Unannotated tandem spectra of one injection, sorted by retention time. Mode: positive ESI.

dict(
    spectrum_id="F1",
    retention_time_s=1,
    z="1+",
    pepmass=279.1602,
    peak_mz=[107.9191, 122.0148, 127.1480, 133.9344, 134.9228, 149.0233, 162.9292, 170.9261, 220.9680, 252.9281, 260.0314, 261.2227, 262.1799],
    relInt=[40, 43, 42, 44, 38, 999, 103, 74, 69, 137, 44, 74, 292]
)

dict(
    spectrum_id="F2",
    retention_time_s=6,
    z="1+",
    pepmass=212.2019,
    peak_mz=[137.0805, 141.1629, 141.8438, 154.2039, 166.1896, 183.1893, 194.1857, 195.9977],
    relInt=[85, 999, 126, 467, 119, 142, 523, 115]
)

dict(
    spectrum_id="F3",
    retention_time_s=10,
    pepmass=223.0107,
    peak_mz=[121.0426, 147.1702, 164.1020, 165.0504, 167.1081, 177.1234, 179.0059, 191.0755, 195.1969, 203.9447, 205.1003, 206.1796, 207.1299, 208.9788],
    relInt=[52, 21, 94, 571, 65, 212, 76, 34, 81, 89, 999, 64, 82, 36]
)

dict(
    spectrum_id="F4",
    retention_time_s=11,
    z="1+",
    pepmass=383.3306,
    peak_mz=[135.1094, 157.1020, 175.2065, 267.1337, 299.1909, 300.9315, 311.1812, 319.9251, 323.1691, 325.1326, 340.9872, 356.9086, 365.3849, 366.7216],
    relInt=[94, 78, 122, 91, 110, 206, 89, 89, 160, 309, 140, 78, 999, 157]
)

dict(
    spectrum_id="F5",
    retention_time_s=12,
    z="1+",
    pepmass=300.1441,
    peak_mz=[114.0925, 140.0340, 209.2663, 213.0997, 215.0041, 239.8965, 241.0039, 254.2952, 255.9440, 258.9243, 265.2776, 282.1223, 283.1972, 291.1723],
    relInt=[68, 55, 67, 69, 112, 57, 223, 65, 90, 71, 161, 491, 999, 164]
)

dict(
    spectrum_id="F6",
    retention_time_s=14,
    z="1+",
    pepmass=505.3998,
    peak_mz=[251.8948, 420.2423, 423.1211, 438.2588, 447.2098, 448.1581, 461.0235, 462.1340, 476.4227, 478.9475, 487.3368, 488.2493, 494.1861, 497.2335],
    relInt=[154, 418, 156, 361, 998, 227, 279, 196, 257, 237, 800, 206, 195, 999]
)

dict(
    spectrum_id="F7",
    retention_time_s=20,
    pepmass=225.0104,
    peak_mz=[105.0028, 120.9499, 146.8979, 163.1145, 165.0908, 166.1230, 166.9852, 169.1523, 179.1014, 181.1096, 189.2139, 206.1879, 207.1770, 208.1125],
    relInt=[92, 74, 91, 52, 317, 145, 182, 76, 158, 61, 189, 56, 999, 109]
)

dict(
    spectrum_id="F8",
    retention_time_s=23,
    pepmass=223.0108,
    peak_mz=[95.0941, 107.9446, 116.9893, 138.1721, 149.1001, 154.9779, 163.0710, 164.9095, 179.1420, 187.2305, 191.1599, 195.1287, 196.9158, 205.2132],
    relInt=[49, 128, 217, 235, 83, 107, 185, 999, 195, 246, 162, 392, 136, 928]
)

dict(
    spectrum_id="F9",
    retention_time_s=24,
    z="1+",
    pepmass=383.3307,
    peak_mz=[157.1974, 217.1617, 239.2654, 247.1329, 285.3269, 323.1186, 323.9986, 325.0572, 326.2637, 339.0477, 355.8463, 356.9778, 365.2045, 366.3217],
    relInt=[146, 240, 231, 227, 181, 174, 132, 316, 158, 142, 142, 207, 999, 246]
)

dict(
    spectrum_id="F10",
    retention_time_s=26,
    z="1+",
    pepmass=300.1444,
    peak_mz=[123.0384, 127.1561, 156.9379, 178.9189, 218.0988, 240.0819, 240.9543, 242.0794, 253.1611, 256.0486, 259.0898, 282.1367, 283.2082, 295.0820],
    relInt=[26, 34, 30, 44, 43, 26, 157, 65, 46, 27, 32, 296, 999, 26]
)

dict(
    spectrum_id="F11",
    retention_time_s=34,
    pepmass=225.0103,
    peak_mz=[98.9659, 105.1120, 124.1192, 142.0226, 147.1833, 154.1357, 165.0901, 166.2151, 167.0105, 179.0872, 184.0771, 197.1698, 198.1426, 207.1435],
    relInt=[153, 72, 194, 54, 115, 58, 422, 89, 522, 276, 119, 62, 115, 999]
)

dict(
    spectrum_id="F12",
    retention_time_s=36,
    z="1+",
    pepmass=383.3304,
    peak_mz=[107.1012, 157.1043, 193.2189, 247.2934, 289.2565, 301.0254, 323.0023, 324.2101, 325.0110, 339.3733, 347.1588, 356.9092, 365.3341, 366.3500],
    relInt=[109, 73, 107, 106, 82, 76, 385, 86, 130, 96, 74, 154, 999, 186]
)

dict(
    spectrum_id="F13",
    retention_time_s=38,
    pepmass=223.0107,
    peak_mz=[153.8166, 167.1031, 187.0974, 191.9269, 196.8993, 205.9931, 207.0801],
    relInt=[257, 226, 385, 999, 298, 260, 634]
)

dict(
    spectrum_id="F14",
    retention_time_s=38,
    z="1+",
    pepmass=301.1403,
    peak_mz=[128.9534, 197.1072, 204.9390, 218.8649, 224.2224, 226.7473, 240.2323, 286.2515, 301.1437],
    relInt=[69, 12, 24, 24, 14, 12, 23, 12, 999]
)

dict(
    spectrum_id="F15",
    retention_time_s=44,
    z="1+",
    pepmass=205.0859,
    peak_mz=[57.3028, 95.1564, 146.9360, 149.0072, 162.8557],
    relInt=[78, 153, 236, 999, 54]
)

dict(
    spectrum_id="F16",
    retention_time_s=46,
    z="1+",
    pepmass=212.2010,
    peak_mz=[59.0208, 112.0099, 122.0624, 135.0023, 140.1115, 152.1186, 153.1232, 154.1056, 155.0102, 156.1805, 184.1025, 195.0783],
    relInt=[38, 38, 65, 75, 158, 145, 999, 325, 138, 45, 54, 186]
)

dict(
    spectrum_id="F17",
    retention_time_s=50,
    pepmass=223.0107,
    peak_mz=[107.1125, 112.9956, 121.0652, 139.0558, 146.9756, 163.0824, 165.0718, 166.1374, 177.1466, 191.1602, 197.1400, 205.1657, 206.1598, 208.9711],
    relInt=[80, 108, 54, 153, 54, 218, 388, 65, 59, 223, 69, 999, 392, 48]
)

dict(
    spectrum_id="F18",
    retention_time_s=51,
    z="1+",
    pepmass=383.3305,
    peak_mz=[107.1176, 157.1093, 229.2536, 295.2815, 299.1880, 309.2908, 319.7433, 323.1146, 324.0737, 325.0708, 339.1492, 365.2858, 366.3307, 375.0887],
    relInt=[83, 142, 61, 51, 152, 70, 57, 130, 142, 110, 88, 999, 54, 74]
)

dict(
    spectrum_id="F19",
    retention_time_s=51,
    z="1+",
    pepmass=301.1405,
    peak_mz=[107.0245, 120.1141, 128.9535, 132.8472, 184.8903, 204.9401, 218.8636, 240.2315, 263.0567, 301.1434],
    relInt=[11, 13, 55, 10, 15, 34, 38, 29, 12, 999]
)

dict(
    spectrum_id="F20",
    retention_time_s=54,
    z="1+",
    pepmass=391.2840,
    peak_mz=[113.1461, 148.9727, 150.0177, 262.1566, 279.2763, 280.1792, 311.0330, 332.1415, 333.0165, 334.0915, 335.0246, 351.3677, 374.0917, 375.1474],
    relInt=[238, 680, 444, 156, 185, 999, 612, 214, 458, 141, 248, 269, 440, 393]
)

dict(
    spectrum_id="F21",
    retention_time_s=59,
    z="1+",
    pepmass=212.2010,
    peak_mz=[98.0234, 127.1668, 136.1434, 140.0592, 153.0904, 154.1206, 166.1210, 169.1126, 194.1962, 195.0912],
    relInt=[80, 57, 115, 248, 999, 205, 47, 38, 481, 33]
)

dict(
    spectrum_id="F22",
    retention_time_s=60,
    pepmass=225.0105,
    peak_mz=[111.0834, 118.9421, 123.0816, 151.1079, 153.1821, 155.0961, 163.0761, 165.2008, 167.0889, 181.2111, 183.1764, 207.2162],
    relInt=[114, 82, 89, 333, 57, 51, 46, 224, 421, 117, 70, 999]
)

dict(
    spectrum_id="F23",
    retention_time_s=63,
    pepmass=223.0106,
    peak_mz=[120.8715, 149.1670, 154.1715, 159.1526, 165.0531, 181.1094, 197.0418, 205.1519, 206.1177, 206.9223],
    relInt=[81, 150, 69, 198, 386, 104, 164, 999, 145, 170]
)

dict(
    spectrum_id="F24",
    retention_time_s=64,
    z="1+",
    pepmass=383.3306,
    peak_mz=[157.0925, 163.0850, 225.1538, 247.2489, 271.2235, 295.1841, 298.6929, 322.9256, 325.0257, 339.0795, 342.9162, 365.1817, 366.1815, 374.6748],
    relInt=[168, 91, 104, 153, 105, 96, 139, 206, 202, 113, 166, 999, 229, 102]
)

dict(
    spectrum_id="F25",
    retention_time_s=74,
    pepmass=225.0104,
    peak_mz=[91.0635, 95.0742, 107.1193, 111.0629, 133.0986, 141.1032, 143.1435, 151.0976, 165.1973, 167.0596, 179.1284, 181.0523, 193.1200, 207.0749],
    relInt=[63, 87, 73, 44, 49, 87, 68, 131, 289, 433, 169, 116, 50, 999]
)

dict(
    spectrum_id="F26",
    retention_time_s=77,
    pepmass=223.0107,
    peak_mz=[125.0910, 136.1049, 137.1590, 161.9058, 164.9953, 165.8048, 177.1680, 180.1886, 187.0070, 197.1115, 204.1004, 205.1725, 207.2083, 209.0694],
    relInt=[48, 58, 80, 79, 611, 54, 297, 96, 44, 44, 529, 999, 94, 125]
)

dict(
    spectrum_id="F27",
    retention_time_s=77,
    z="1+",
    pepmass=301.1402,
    peak_mz=[128.9535, 144.9274, 165.1069, 184.2241, 204.9403, 218.8654, 224.1116, 240.2329, 260.3034, 301.1431],
    relInt=[40, 15, 12, 10, 32, 17, 11, 32, 10, 999]
)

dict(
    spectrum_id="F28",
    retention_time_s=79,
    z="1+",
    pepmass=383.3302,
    peak_mz=[111.1314, 157.1605, 197.1417, 231.1676, 285.2934, 295.3249, 301.1338, 309.2098, 322.2949, 325.2648, 341.3018, 351.0751, 356.9246, 365.3207],
    relInt=[89, 269, 84, 94, 201, 164, 299, 82, 167, 344, 98, 145, 114, 999]
)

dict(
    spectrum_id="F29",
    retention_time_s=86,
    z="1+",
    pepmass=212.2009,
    peak_mz=[99.1381, 99.9473, 108.1478, 122.1661, 123.1180, 126.1514, 136.1216, 138.1442, 140.9517, 154.1829, 167.0591, 169.2133, 195.1884],
    relInt=[96, 165, 153, 149, 90, 163, 204, 93, 999, 718, 137, 103, 552]
)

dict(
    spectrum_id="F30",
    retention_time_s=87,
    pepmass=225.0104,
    peak_mz=[100.0845, 137.0632, 151.0641, 153.0642, 165.1449, 165.9914, 166.9792, 179.1098, 181.1510, 189.0550, 194.9349, 195.9905, 199.0635, 207.1974],
    relInt=[134, 144, 166, 174, 239, 111, 316, 238, 106, 114, 185, 111, 115, 999]
)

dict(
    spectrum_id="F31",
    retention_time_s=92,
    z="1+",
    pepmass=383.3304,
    peak_mz=[107.1199, 121.0100, 156.9855, 225.2145, 247.1897, 258.2603, 300.7554, 323.0880, 325.0078, 325.9010, 355.2027, 356.9760, 365.2665, 366.3190],
    relInt=[131, 115, 101, 104, 304, 109, 117, 178, 360, 138, 126, 195, 999, 368]
)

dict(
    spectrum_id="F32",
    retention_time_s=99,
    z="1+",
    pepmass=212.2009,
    peak_mz=[100.1223, 141.1306, 151.1630, 153.1931, 154.1567, 171.0491, 180.1823, 194.0926, 195.2107],
    relInt=[40, 239, 40, 999, 397, 28, 52, 150, 153]
)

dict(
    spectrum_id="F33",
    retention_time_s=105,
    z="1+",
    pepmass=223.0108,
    peak_mz=[123.1636, 139.1647, 148.8180, 149.8158, 161.1055, 163.2106, 165.0330, 166.0681, 167.0351, 177.1662, 200.1506, 204.0414, 205.2451, 206.1609],
    relInt=[127, 197, 116, 208, 116, 127, 638, 71, 74, 357, 93, 206, 999, 398]
)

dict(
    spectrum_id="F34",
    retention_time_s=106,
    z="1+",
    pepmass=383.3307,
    peak_mz=[257.2758, 298.9557, 300.9554, 303.2698, 323.0167, 324.0234, 325.1165, 325.9681, 327.2344, 339.2272, 353.1818, 357.0313, 365.3301, 366.2862],
    relInt=[55, 64, 82, 61, 179, 151, 82, 62, 66, 92, 57, 144, 999, 167]
)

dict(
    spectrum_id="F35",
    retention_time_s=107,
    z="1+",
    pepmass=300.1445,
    peak_mz=[129.0003, 170.9917, 205.1122, 237.0549, 239.8412, 241.1174, 242.0139, 246.1028, 247.2992, 282.1307, 283.2266],
    relInt=[47, 50, 31, 34, 92, 86, 195, 43, 56, 589, 999]
)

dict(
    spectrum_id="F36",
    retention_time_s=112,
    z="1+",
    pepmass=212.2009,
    peak_mz=[98.1031, 100.1233, 125.1689, 126.1546, 140.1117, 152.0731, 153.1103, 154.1662, 156.1366, 166.1061, 171.0347, 194.1721],
    relInt=[84, 82, 72, 124, 292, 191, 999, 565, 82, 49, 55, 355]
)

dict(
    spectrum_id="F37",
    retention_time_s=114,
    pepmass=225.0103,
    peak_mz=[81.0178, 93.1054, 96.0825, 104.9452, 109.1270, 123.1368, 137.1244, 163.1706, 165.0890, 166.0292, 167.0266, 183.0096, 189.1922, 207.1354],
    relInt=[79, 52, 68, 61, 82, 152, 55, 50, 540, 99, 685, 152, 41, 999]
)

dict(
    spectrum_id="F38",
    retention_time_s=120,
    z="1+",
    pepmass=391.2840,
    peak_mz=[113.1240, 148.9868, 150.0341, 167.0572, 279.1710, 280.2187, 310.9052, 333.0378, 335.0000, 351.1557, 357.0472, 369.1439, 374.1306, 375.2625],
    relInt=[310, 999, 829, 201, 516, 372, 203, 193, 181, 330, 187, 247, 357, 299]
)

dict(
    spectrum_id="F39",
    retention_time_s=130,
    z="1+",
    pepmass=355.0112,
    peak_mz=[103.1289, 229.1028, 239.0808, 247.1940, 265.0249, 293.0507, 295.0551, 296.0204, 297.1634, 309.0367, 310.1012, 311.0886, 337.1080, 338.1070],
    relInt=[31, 97, 29, 168, 34, 488, 542, 34, 37, 999, 28, 212, 772, 35]
)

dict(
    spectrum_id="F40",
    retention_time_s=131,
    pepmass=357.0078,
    peak_mz=[241.0696, 247.1443, 294.9245, 296.0497, 297.0617, 298.0411, 310.0592, 311.0316, 312.0388, 313.0785, 325.0508, 338.0620, 338.9836, 340.1037],
    relInt=[92, 145, 350, 165, 528, 125, 90, 999, 154, 130, 114, 91, 738, 83]
)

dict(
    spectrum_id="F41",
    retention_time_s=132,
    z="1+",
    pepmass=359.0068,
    peak_mz=[223.0702, 247.2021, 272.2899, 297.2051, 298.1879, 299.1339, 312.0673, 313.0903, 314.0901, 315.1073, 322.9137, 340.2303, 341.0388, 342.2352],
    relInt=[56, 202, 57, 190, 86, 477, 143, 999, 76, 129, 54, 219, 716, 323]
)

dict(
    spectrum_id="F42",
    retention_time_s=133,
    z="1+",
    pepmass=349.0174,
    peak_mz=[171.0426, 187.0013, 199.0491, 201.0170, 215.0325, 219.0274, 233.0071, 233.0429, 243.0407, 246.0143, 259.0221, 261.0378, 305.0276, 349.0175],
    relInt=[56, 57, 89, 39, 456, 43, 47, 284, 38, 51, 228, 560, 985, 999]
)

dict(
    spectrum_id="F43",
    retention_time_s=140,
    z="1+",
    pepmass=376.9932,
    peak_mz=[257.0451, 262.9930, 286.9866, 316.2956, 317.2766, 319.3665, 331.0271, 334.1791, 334.9554, 341.3336, 345.1350, 347.8887, 358.4387, 359.2851],
    relInt=[63, 106, 118, 144, 115, 62, 999, 73, 112, 99, 64, 74, 124, 360]
)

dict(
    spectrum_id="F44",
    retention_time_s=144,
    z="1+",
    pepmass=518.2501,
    peak_mz=[133.0859, 280.2622, 443.1711, 444.1772, 460.1978, 461.1796, 462.1838, 501.1175],
    relInt=[38, 36, 300, 22, 999, 286, 22, 67]
)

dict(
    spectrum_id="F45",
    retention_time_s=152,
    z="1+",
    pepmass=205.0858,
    peak_mz=[86.0202, 86.9842, 103.0965, 149.0593, 163.0620, 188.1111],
    relInt=[54, 40, 40, 948, 78, 999]
)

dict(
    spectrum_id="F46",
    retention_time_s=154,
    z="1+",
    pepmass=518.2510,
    peak_mz=[133.0859, 443.1712, 460.1978, 461.1807, 518.2493],
    relInt=[25, 310, 999, 323, 21]
)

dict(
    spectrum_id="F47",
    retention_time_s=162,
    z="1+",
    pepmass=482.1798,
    peak_mz=[288.1657, 300.2001, 332.0874, 332.9972, 335.1772, 350.9669, 400.0476, 400.9426, 414.8291, 422.2388, 424.0468, 426.1380, 465.2061, 472.9361],
    relInt=[330, 348, 310, 777, 341, 627, 999, 403, 659, 386, 391, 318, 809, 386]
)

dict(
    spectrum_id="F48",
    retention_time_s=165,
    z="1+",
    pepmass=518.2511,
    peak_mz=[443.1715, 460.1981, 461.1820],
    relInt=[284, 999, 311]
)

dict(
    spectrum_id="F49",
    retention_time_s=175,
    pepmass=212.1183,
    peak_mz=[94.9412, 100.0951, 110.1026, 114.0825, 123.1451, 130.1239, 141.1077, 142.1821, 152.1622, 153.0879, 168.0788, 177.8783, 183.9275, 194.2268],
    relInt=[87, 86, 68, 57, 62, 53, 284, 82, 236, 999, 71, 142, 127, 611]
)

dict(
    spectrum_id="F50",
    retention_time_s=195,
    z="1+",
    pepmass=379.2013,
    peak_mz=[126.0336, 170.0653, 267.1717, 278.9837, 287.2107, 296.9953, 307.2402, 319.1239, 321.0739, 333.0781, 335.2198, 346.9936, 361.2068, 370.9347],
    relInt=[852, 230, 99, 97, 94, 131, 110, 166, 459, 92, 159, 245, 999, 375]
)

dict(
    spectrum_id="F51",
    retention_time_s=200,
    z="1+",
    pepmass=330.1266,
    peak_mz=[149.0757, 149.9780, 182.0458, 183.0618, 270.1332, 271.1141, 272.1978, 287.0071, 294.1938, 296.1753, 297.1001, 298.1241, 311.1644, 312.1297],
    relInt=[157, 70, 866, 74, 138, 178, 55, 56, 248, 215, 999, 69, 57, 175]
)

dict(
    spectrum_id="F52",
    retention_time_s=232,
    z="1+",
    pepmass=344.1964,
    peak_mz=[102.0915, 128.9533, 185.1716, 236.8963, 262.8951, 276.8888, 285.2069, 309.9635, 318.8989, 338.0209],
    relInt=[253, 692, 149, 380, 240, 230, 999, 173, 839, 145]
)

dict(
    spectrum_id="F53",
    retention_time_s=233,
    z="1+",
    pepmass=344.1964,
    peak_mz=[85.1150, 241.2607, 244.2302, 261.8659, 263.0851, 284.2393, 285.2557, 286.1925, 301.1099, 302.8628, 307.9101, 327.0891, 328.1588, 335.0729],
    relInt=[180, 63, 35, 88, 155, 233, 999, 118, 45, 38, 43, 506, 38, 47]
)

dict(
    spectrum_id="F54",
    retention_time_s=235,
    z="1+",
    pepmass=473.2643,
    peak_mz=[199.0232, 291.2144, 343.2464, 379.2669, 389.1437, 411.2616, 415.2778, 417.2565, 431.3102, 432.1092, 437.3098, 454.3422, 455.1552, 456.2623],
    relInt=[76, 89, 66, 98, 64, 74, 334, 999, 67, 139, 234, 73, 475, 137]
)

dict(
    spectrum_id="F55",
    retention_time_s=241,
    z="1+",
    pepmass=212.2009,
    peak_mz=[99.9819, 109.0908, 135.0942, 140.0171, 141.1343, 152.1681, 153.1683, 162.1850, 198.2202],
    relInt=[166, 52, 46, 143, 589, 381, 999, 62, 149]
)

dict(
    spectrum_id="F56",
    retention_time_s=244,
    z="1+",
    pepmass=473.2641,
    peak_mz=[357.2618, 358.1740, 361.2518, 375.1359, 388.0164, 397.1984, 413.0398, 415.0810, 417.2383, 429.0338, 430.7936, 437.0902, 454.5471, 455.3659],
    relInt=[171, 49, 45, 47, 95, 140, 198, 198, 999, 42, 104, 87, 87, 334]
)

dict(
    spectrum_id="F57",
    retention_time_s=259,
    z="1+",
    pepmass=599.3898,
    peak_mz=[102.0911, 123.1169, 184.1696, 202.1075, 216.1230, 242.1387, 298.2013, 302.1963, 385.2698, 416.2283, 459.2687, 467.3458, 499.3012, 599.3898],
    relInt=[153, 43, 201, 28, 382, 19, 198, 88, 143, 30, 22, 23, 118, 999]
)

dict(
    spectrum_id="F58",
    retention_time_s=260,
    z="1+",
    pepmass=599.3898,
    peak_mz=[184.1529, 216.0896, 298.1721, 302.2342, 385.3445, 416.2956, 459.2578, 467.3596, 499.3182, 539.2853, 541.2829, 581.2303, 582.3861, 591.0907],
    relInt=[417, 719, 999, 258, 455, 180, 107, 438, 668, 61, 102, 95, 60, 66]
)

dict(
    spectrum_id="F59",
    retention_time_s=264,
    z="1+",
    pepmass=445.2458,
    peak_mz=[347.3696, 362.8839, 385.2139, 386.3145, 387.1300, 391.2312, 399.3102, 401.1171, 403.0793, 409.3205, 427.2723, 428.2860, 429.0497, 436.8034],
    relInt=[43, 31, 58, 46, 115, 38, 106, 29, 33, 260, 437, 105, 999, 56]
)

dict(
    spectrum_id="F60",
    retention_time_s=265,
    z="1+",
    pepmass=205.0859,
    peak_mz=[149.0760, 161.0673, 163.0448, 164.1945, 182.1012, 189.2025],
    relInt=[999, 78, 127, 49, 56, 65]
)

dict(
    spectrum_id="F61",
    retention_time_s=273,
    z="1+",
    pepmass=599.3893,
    peak_mz=[166.1809, 184.0566, 216.0313, 298.1240, 302.2092, 385.2388, 467.3899, 499.2384, 515.1668, 539.7988, 541.0668, 572.9602, 581.3394, 582.2618],
    relInt=[63, 504, 154, 999, 75, 150, 116, 397, 47, 97, 138, 68, 112, 74]
)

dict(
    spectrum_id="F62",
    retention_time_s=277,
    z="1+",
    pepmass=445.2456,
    peak_mz=[333.0424, 341.0197, 362.9412, 385.0327, 386.9774, 391.2630, 399.3352, 401.1672, 402.9375, 409.2675, 427.3469, 429.0396, 433.9623, 436.8080],
    relInt=[37, 37, 42, 76, 79, 26, 36, 39, 26, 169, 392, 999, 31, 41]
)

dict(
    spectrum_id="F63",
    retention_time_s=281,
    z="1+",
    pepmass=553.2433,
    peak_mz=[371.1717, 433.2786, 468.2619, 470.6773, 472.2978, 493.0903, 494.9078, 509.0030, 510.6714, 511.4530, 512.9581, 517.3984, 534.4899, 535.3364],
    relInt=[164, 127, 100, 106, 156, 562, 999, 213, 216, 143, 153, 147, 138, 880]
)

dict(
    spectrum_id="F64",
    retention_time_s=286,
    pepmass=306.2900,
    peak_mz=[120.0438, 121.0246, 148.0899, 148.9736, 207.2552, 219.0980, 221.0241, 244.1346, 246.9495, 265.1404, 275.1213, 283.1185, 288.3257, 289.1998],
    relInt=[218, 208, 605, 224, 386, 274, 392, 216, 230, 255, 911, 203, 407, 999]
)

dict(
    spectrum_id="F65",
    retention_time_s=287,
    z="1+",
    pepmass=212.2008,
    peak_mz=[100.1391, 108.9993, 123.1308, 126.1135, 127.0363, 140.0192, 141.1356, 152.1896, 153.1218, 154.1373, 170.1460, 170.8975, 179.2247, 194.1140],
    relInt=[67, 31, 43, 79, 38, 66, 433, 131, 999, 242, 53, 49, 272, 630]
)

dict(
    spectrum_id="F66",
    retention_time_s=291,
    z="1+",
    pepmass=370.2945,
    peak_mz=[85.0054, 135.1355, 157.1223, 191.1941, 209.2095, 227.2321, 241.1609, 255.1823, 311.1975, 313.1413, 314.1152],
    relInt=[179, 24, 27, 133, 220, 42, 29, 42, 999, 115, 399]
)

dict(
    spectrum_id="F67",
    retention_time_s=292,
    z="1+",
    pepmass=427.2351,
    peak_mz=[129.0228, 255.2545, 269.2539, 287.2614, 297.3501, 317.3268, 343.2035, 344.9529, 367.0844, 368.8705, 383.0471, 391.2069, 409.2694, 410.3065],
    relInt=[160, 56, 999, 235, 62, 82, 112, 105, 156, 440, 88, 79, 594, 127]
)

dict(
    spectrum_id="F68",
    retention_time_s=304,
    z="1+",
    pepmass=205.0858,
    peak_mz=[147.0811, 149.0898, 163.0509, 193.0309],
    relInt=[102, 999, 75, 40]
)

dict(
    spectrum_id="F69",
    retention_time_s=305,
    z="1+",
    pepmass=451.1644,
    peak_mz=[331.1141, 339.0037, 387.1572, 394.2161, 395.0801, 433.1291],
    relInt=[59, 22, 633, 31, 999, 528]
)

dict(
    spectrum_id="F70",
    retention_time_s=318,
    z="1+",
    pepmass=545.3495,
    peak_mz=[357.2361, 377.1056, 407.2413, 416.7160, 461.0243, 463.1443, 485.2115, 487.0883, 489.1535, 498.4089, 501.1129, 501.9869, 527.2773, 528.1885],
    relInt=[194, 277, 170, 173, 308, 156, 300, 723, 439, 144, 181, 137, 999, 434]
)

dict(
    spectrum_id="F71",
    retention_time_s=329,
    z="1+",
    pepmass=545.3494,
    peak_mz=[211.0505, 323.1140, 377.3371, 447.3503, 460.3621, 463.0243, 485.2160, 486.4534, 487.2371, 501.1142, 502.9496, 518.9650, 526.7169, 527.4493],
    relInt=[105, 116, 168, 95, 131, 204, 358, 345, 439, 258, 165, 111, 235, 999]
)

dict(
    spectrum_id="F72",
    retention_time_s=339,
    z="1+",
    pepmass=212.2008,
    peak_mz=[113.0149, 135.0386, 140.1769, 141.1109, 152.1512, 153.1971, 154.1555, 156.1187, 176.1277, 182.0466, 194.1559],
    relInt=[79, 92, 574, 925, 256, 975, 384, 151, 92, 114, 999]
)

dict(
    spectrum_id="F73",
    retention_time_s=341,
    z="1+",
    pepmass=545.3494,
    peak_mz=[205.1867, 375.2176, 377.2481, 462.8866, 485.1616, 486.0334, 487.0801, 501.3257, 503.1172, 504.5280, 519.0069, 526.5016, 527.3963, 545.3564],
    relInt=[130, 190, 190, 268, 374, 288, 999, 190, 183, 139, 110, 139, 560, 676]
)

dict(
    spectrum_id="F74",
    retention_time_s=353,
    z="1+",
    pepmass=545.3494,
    peak_mz=[109.0010, 184.0405, 345.1064, 411.3332, 460.1624, 462.4168, 469.2652, 483.2604, 484.5717, 485.1817, 487.0643, 526.3858, 527.2673, 528.3037],
    relInt=[133, 128, 453, 147, 135, 141, 133, 139, 182, 444, 315, 564, 999, 474]
)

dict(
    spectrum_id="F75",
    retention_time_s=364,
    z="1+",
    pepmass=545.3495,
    peak_mz=[185.9209, 345.2291, 357.2868, 375.2581, 429.0639, 447.2153, 453.6590, 460.2347, 462.9890, 485.2940, 487.0831, 509.5191, 526.3193, 527.4365],
    relInt=[152, 238, 308, 151, 308, 160, 142, 252, 251, 349, 537, 186, 517, 999]
)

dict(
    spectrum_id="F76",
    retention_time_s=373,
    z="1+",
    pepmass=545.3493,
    peak_mz=[184.1541, 345.1829, 371.1602, 460.2744, 468.1955, 483.2166, 484.0899, 485.2387, 487.2050, 519.0018, 526.5128, 527.3160, 536.3472, 545.3516],
    relInt=[344, 190, 94, 200, 110, 106, 263, 156, 209, 171, 116, 999, 97, 655]
)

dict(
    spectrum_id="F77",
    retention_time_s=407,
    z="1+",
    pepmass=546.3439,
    peak_mz=[104.1067, 105.1100, 124.9996, 184.0732, 185.0770, 186.0777, 485.2038, 528.3354, 546.3447],
    relInt=[399, 125, 29, 999, 360, 238, 26, 89, 156]
)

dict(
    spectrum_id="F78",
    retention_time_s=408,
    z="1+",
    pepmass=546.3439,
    peak_mz=[184.0355, 185.0371, 186.0588, 526.4055, 527.3584, 528.3331, 529.3560],
    relInt=[259, 89, 38, 43, 393, 999, 154]
)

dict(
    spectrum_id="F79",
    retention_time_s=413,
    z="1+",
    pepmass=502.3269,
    peak_mz=[269.2220, 287.2844, 361.2652, 441.2611, 443.2545, 484.2706, 485.2692, 502.3202],
    relInt=[10, 14, 193, 26, 513, 518, 11, 999]
)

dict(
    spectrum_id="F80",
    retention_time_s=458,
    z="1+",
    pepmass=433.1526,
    peak_mz=[159.0850, 215.1021, 223.0265, 226.9548, 245.0341, 271.1644, 279.0485, 320.9608, 322.8744, 335.0945, 375.2268, 377.0290, 397.3230, 415.3221],
    relInt=[40, 140, 103, 22, 111, 76, 350, 387, 54, 585, 22, 999, 43, 316]
)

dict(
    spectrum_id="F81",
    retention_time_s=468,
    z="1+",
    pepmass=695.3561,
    peak_mz=[184.0892, 552.3279, 556.0462, 592.3285, 621.4818, 636.2728, 637.4852, 644.3417, 659.1954, 662.5069, 663.4187, 677.4758, 678.5825, 686.8531],
    relInt=[187, 218, 117, 206, 161, 123, 501, 189, 151, 155, 244, 292, 199, 999]
)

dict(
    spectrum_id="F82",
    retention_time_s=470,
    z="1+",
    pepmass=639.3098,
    peak_mz=[337.0241, 338.0276, 393.0863, 394.0898, 395.0918, 471.1241, 526.1838, 527.1863, 582.2462, 583.2490, 639.3113],
    relInt=[24, 22, 42, 67, 68, 26, 140, 306, 218, 999, 164]
)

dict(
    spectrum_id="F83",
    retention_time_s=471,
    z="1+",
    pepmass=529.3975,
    peak_mz=[104.1068, 105.1102, 184.0733, 185.0770, 512.3920],
    relInt=[333, 68, 999, 221, 96]
)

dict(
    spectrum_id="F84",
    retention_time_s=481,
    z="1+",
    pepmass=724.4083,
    peak_mz=[325.3543, 326.3458, 637.3768, 639.3630, 664.4854, 665.7041, 666.6054, 667.4941, 678.8781, 688.5165, 690.4980, 705.8258, 706.6066, 707.5215],
    relInt=[546, 457, 336, 876, 505, 393, 419, 228, 216, 392, 296, 320, 999, 495]
)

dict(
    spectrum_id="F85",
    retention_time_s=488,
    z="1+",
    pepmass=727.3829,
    peak_mz=[128.9534, 176.8283, 178.0090, 313.1190, 325.2112, 350.2002, 369.1819, 425.1589, 557.2047, 613.2684, 614.2746, 669.3307, 670.3392, 727.3817],
    relInt=[498, 22, 22, 50, 25, 23, 315, 182, 180, 777, 69, 999, 100, 120]
)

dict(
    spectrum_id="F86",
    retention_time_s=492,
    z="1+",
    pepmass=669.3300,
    peak_mz=[181.0262, 189.0313, 227.0468, 245.0937, 283.1096, 313.1201, 339.1717, 353.1873, 369.1823, 383.1982, 501.1437, 557.2062, 613.2688, 669.3303],
    relInt=[167, 28, 26, 71, 113, 282, 30, 24, 999, 34, 38, 553, 989, 453]
)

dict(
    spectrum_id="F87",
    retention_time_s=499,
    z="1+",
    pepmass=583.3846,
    peak_mz=[203.2392, 219.1291, 303.2448, 465.2371, 525.2476, 565.4095, 566.4500],
    relInt=[24, 999, 173, 20, 54, 104, 40]
)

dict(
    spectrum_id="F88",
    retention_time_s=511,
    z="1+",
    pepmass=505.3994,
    peak_mz=[357.4082, 371.4086, 375.4156, 379.3586, 389.4028, 392.7495, 403.4275, 445.3146, 447.2530, 451.4573, 459.4208, 469.5171, 487.5021, 496.9035],
    relInt=[49, 56, 40, 38, 90, 76, 69, 133, 50, 58, 98, 573, 999, 123]
)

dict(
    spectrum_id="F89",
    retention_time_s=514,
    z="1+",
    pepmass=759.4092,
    peak_mz=[128.9528, 164.9204, 184.0733, 210.2653, 241.0609, 245.0933, 283.2633, 284.2658, 401.2079, 402.8614, 404.7406, 639.4619, 677.4026, 701.3610],
    relInt=[148, 199, 939, 68, 77, 153, 341, 190, 999, 64, 75, 133, 775, 165]
)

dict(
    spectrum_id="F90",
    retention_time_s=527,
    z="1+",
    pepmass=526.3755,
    peak_mz=[184.0193, 185.0244, 186.0576, 327.2084, 351.2744, 441.0681, 467.3634, 468.2989, 506.3255, 508.3397, 509.1117, 518.5391],
    relInt=[676, 323, 288, 24, 23, 27, 23, 25, 32, 999, 160, 22]
)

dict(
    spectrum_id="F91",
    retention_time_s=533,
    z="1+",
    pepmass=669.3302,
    peak_mz=[128.9535, 181.0263, 189.0303, 227.0477, 245.0937, 283.1091, 313.1197, 339.1710, 353.1865, 369.1822, 501.1422, 557.2058, 613.2687, 669.3295],
    relInt=[35, 171, 23, 24, 76, 108, 299, 30, 27, 999, 41, 563, 895, 388]
)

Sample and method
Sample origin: Homo sapiens
MS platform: LTQ Velos ETD
This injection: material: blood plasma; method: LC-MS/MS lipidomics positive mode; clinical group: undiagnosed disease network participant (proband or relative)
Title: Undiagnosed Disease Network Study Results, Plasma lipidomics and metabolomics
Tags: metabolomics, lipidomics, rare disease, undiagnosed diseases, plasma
